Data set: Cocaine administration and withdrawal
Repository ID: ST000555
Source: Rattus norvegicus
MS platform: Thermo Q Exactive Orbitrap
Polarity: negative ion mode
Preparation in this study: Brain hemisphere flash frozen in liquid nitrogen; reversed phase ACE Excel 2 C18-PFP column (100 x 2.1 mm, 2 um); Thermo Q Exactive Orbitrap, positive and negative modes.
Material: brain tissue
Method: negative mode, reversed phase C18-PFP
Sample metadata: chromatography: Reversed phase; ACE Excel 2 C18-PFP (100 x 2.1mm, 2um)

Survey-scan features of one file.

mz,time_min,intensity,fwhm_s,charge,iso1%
776.4,2.07,1.2e4,3,-,-
135.0,2.07,8.5e3,3,-,-
437.8,2.07,7.7e3,3,-,-
430.3,2.07,6.5e3,3,-,-
777.1,2.08,4.1e4,2,1,37
754.2,2.08,2.3e4,2,1,39
540.2,2.08,2.3e4,2,1,42
776.0,2.08,8.5e3,4,-,-
616.1,2.08,6.5e3,2,-,-
182.1,2.09,2.2e4,2,-,-
766.6,2.09,1.0e4,3,-,-
765.7,2.09,8.5e3,3,-,-
485.4,2.09,6.3e3,4,-,-
138.1,2.09,6.3e3,2,-,-
680.3,2.09,2.4e4,2,1,49
549.2,2.09,1.6e4,2,1,38
455.3,2.09,1.1e4,2,1,34
502.1,2.09,1.0e4,2,-,-
129.0,2.09,9.5e3,2,-,-
315.1,2.09,9.0e3,3,-,-
383.2,2.09,7.6e3,2,-,-
767.2,2.09,7.3e3,4,-,-
739.8,2.09,6.5e3,4,-,-
484.3,2.09,6.5e3,2,-,-
800.5,2.10,4.4e4,2,1,50
395.2,2.10,1.8e4,2,1,17
420.3,2.10,1.5e4,2,1,21
267.2,2.10,1.5e4,4,-,-
434.1,2.10,1.1e4,2,-,-
632.3,2.10,1.1e4,2,1,43
822.5,2.10,9.3e3,2,1,75
221.1,2.11,2.8e4,2,-,-
201.1,2.11,1.5e4,2,1,20
547.9,2.11,8.0e3,1,-,-
671.2,2.12,5.1e4,3,1,7
363.2,2.12,1.9e4,2,1,35
164.1,2.12,1.3e4,3,-,-
726.0,2.12,8.7e3,2,-,-
653.0,2.13,5.4e4,2,1,32
165.0,2.13,4.4e4,2,1,11
864.0,2.13,3.9e4,2,1,52
376.8,2.13,2.9e4,2,-,-
236.1,2.13,2.2e4,2,-,-
675.2,2.13,1.8e4,3,1,41
537.1,2.13,1.4e4,3,1,56
677.2,2.13,1.2e4,3,1,35
399.1,2.13,1.1e4,2,1,35
424.0,2.13,6.2e3,3,-,-
212.0,2.13,5.9e4,2,1,15
260.1,2.13,2.8e4,2,-,-
348.1,2.13,9.0e3,3,-,-
540.0,2.13,8.0e3,2,-,-
541.1,2.13,6.6e3,1,-,-
288.2,2.14,3.6e4,2,1,14
576.3,2.14,1.5e4,2,1,45
845.1,2.14,1.1e4,3,1,39
926.3,2.14,1.0e4,2,-,-
707.1,2.14,8.9e3,4,-,-
546.0,2.14,8.0e3,2,-,-
518.2,2.15,4.2e4,2,1,19
378.1,2.15,1.3e4,3,-,-
615.1,2.15,8.3e3,4,-,-
794.7,2.15,6.9e3,5,-,-
645.0,2.16,5.9e4,2,1,25
875.0,2.16,3.0e4,3,1,50
735.2,2.16,2.3e4,2,1,55
598.0,2.16,2.2e4,2,1,35
757.4,2.16,1.9e4,3,-,-
737.3,2.16,1.6e4,3,1,26
772.5,2.16,1.3e4,2,-,-
774.0,2.16,7.1e3,7,1,58
914.2,2.16,6.7e3,2,1,89
751.9,2.16,5.8e4,2,1,26
943.9,2.16,4.3e4,2,1,35
194.1,2.16,3.9e4,3,-,-
796.0,2.16,3.0e4,2,-,-
795.3,2.16,1.9e4,3,-,-
392.1,2.16,1.9e4,2,1,19
241.1,2.16,1.5e4,2,-,-
682.3,2.16,1.3e4,3,-,-
588.2,2.16,1.3e4,3,-,-
921.3,2.16,1.3e4,2,1,58
454.1,2.16,1.2e4,3,-,-
936.4,2.16,1.1e4,2,-,-
587.3,2.16,1.1e4,2,-,-
812.0,2.16,1.1e4,1,1,70
935.5,2.16,1.0e4,3,-,-
658.3,2.16,9.2e3,2,-,-
297.1,2.16,8.5e3,2,-,-
975.2,2.16,7.1e3,3,-,-
751.1,2.16,7.1e3,5,-,-
998.5,2.16,6.8e3,6,-,-
744.1,2.16,6.8e3,2,-,-
797.0,2.17,2.9e4,1,1,38
758.5,2.17,2.2e4,2,-,-
827.5,2.17,1.2e4,2,-,-
596.3,2.17,1.0e4,2,-,-
953.2,2.17,9.9e3,4,1,50
897.0,2.17,9.2e3,2,-,-
681.2,2.17,8.1e3,2,-,-
